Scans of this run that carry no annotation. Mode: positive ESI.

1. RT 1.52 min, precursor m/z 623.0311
strong (>30%): 477.9940 623.0329
medium (5-30%): 137.0705 288.9822 309.9559 326.1019 344.0244 354.9437 357.2339 373.9625 379.7525 386.9254 413.9791 415.9759 416.9491 424.8443 435.0829 436.1242 451.0364 456.8387 458.9953 459.8048 467.1484 475.9932 478.4424 479.0208 495.0588 509.6857 539.9986 540.0290 541.0198 556.0384 556.9575 558.0194 602.0305 618.7476

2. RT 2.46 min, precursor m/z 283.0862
strong (>30%): 136.0604
medium (5-30%): 112.1077 113.8890 119.0349 120.0782 125.1071 129.1018 135.1158 136.0950 137.0697 139.0607 152.0584 156.9953 164.9160 167.1418 170.0636 170.1647 177.1639 183.1479 188.0062 189.0515 189.0843 191.0108 192.0066 195.0484 201.0037 209.1361 209.1591 212.1075 221.0381 224.1432 230.0685 232.9388 238.9262 247.2474 265.0836

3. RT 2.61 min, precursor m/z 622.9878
strong (>30%): 112.0484 126.0473 136.0612 161.0539 216.1276 222.9784 226.1150 332.0745 403.0403 412.0453 425.2103 515.6733 580.6241
medium (5-30%): 113.0527 152.0528 202.1018 225.0879 229.1531 286.1515 341.9601 344.2503 345.0363 372.1837 373.0663 403.1042 435.9677 478.2394 479.0092 498.2543 508.0325 540.7763 556.9732 574.4044 576.3594 617.4447

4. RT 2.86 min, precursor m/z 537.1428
strong (>30%): 205.0162 223.0262 241.0376 371.0797
medium (5-30%): 110.0650 115.0884 137.0591 139.0443 183.0809 184.9145 187.1050 197.0496 197.0921 199.1311 206.0263 220.9199 224.0307 225.0250 242.0441 257.1180 258.1485 259.0484 282.1002 286.1444 344.1945 345.2057 355.1062 363.2370 364.1355 372.0804 373.0824 389.0916 391.1188 392.0809 396.2524 397.2224

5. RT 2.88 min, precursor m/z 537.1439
strong (>30%): 205.0163 223.0268 241.0374 371.0793
medium (5-30%): 224.0289 242.0408 259.0490 372.0818 389.0887 390.0881 391.1194
weak (<5%): 206.0203 243.0420 260.0504 355.0951 373.0889

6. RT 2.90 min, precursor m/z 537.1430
strong (>30%): 205.0167 223.0268 241.0376 371.0785
medium (5-30%): 224.0293 242.0406 259.0478 355.0949 372.0814 389.0851 391.1285
weak (<5%): 197.0522 225.0324 372.1521 373.0848 390.0898

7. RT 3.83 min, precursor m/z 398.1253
strong (>30%): 189.0221 207.0313 225.0429
medium (5-30%): 47.0235 113.1138 139.0653 145.0113 149.8869 153.0797 158.9640 159.0693 167.2162 171.0513 174.0423 179.0712 180.1902 181.0156 190.0224 207.8042 208.0333 209.0209 217.0692 223.0314 224.0002 226.0468 241.0169 243.0589 248.0589 251.0311 266.0707 266.1590 268.1002 284.0833 299.1093 301.0927 323.1081

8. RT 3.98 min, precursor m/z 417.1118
strong (>30%): 228.0327 246.0416 264.0522
medium (5-30%): 119.0848 121.0713 121.0976 140.1034 156.0130 159.0342 172.0211 174.0293 178.0221 179.1750 187.0207 187.0397 189.0501 207.0542 210.0454 214.0195 229.0352 234.0625 242.1818 247.0550 248.0513 256.1848 257.1689 265.0593 266.0489 289.1042 290.0751 301.1205 330.0030 330.0304 340.2560 344.0505 399.1739

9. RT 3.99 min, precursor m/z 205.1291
strong (>30%): 130.0654
medium (5-30%): 71.9366 103.0530 114.9563 121.0669 144.0450 144.0793 158.9916 160.0687 162.0946 169.0541 170.0610

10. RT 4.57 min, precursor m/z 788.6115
strong (>30%): 184.0736
medium (5-30%): 94.9955 135.0073 151.1089 173.0762 185.0119 222.8833 229.1529 390.7322 437.2051 439.2858 460.9617 472.8249 480.8159 484.9044 496.8483 499.9103 517.0778 524.9318 538.9192 547.0204 556.9493 589.2581 596.0621 615.2481 627.9502 646.2028 650.2719 653.0629 657.9028 720.2054 786.6038 788.6049
weak (<5%): 439.0650 731.2797

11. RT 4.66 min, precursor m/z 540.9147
strong (>30%): 153.0007 352.9487 354.9423 379.0317 381.0307 540.9124
medium (5-30%): 140.0705 153.9936 154.9992 196.9687 200.9547 202.9485 210.0699 219.9225 255.1424 265.2779 320.2348 353.0382 353.2295 353.9459 354.0369 355.9464 358.2120 378.0273 379.1027 380.0325 380.0713 381.0967 382.0354 384.2678 394.0752 401.0151 444.9285 447.9144 460.9785 538.9194

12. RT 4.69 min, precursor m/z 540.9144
strong (>30%): 153.0011 352.9484 354.9444 379.0322 381.0293 540.9127
medium (5-30%): 117.0674 137.0567 158.0831 170.9305 181.0719 199.1423 200.9556 202.9463 210.0677 228.1819 230.0413 273.2200 321.1318 322.9368 337.2520 338.2618 353.9455 355.9453 356.9565 362.2489 377.0135 379.0832 380.0357 442.9261 446.9681 459.9549 468.0388 490.3075 504.2655 538.9152

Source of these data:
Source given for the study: Pseudomonas aeruginosa group
Mass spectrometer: maXis
Sample: setting: pH 8; material: sputum culture in artificial CF medium
Dataset: WinCF pH Experiments
Tags: cystic fibrosis
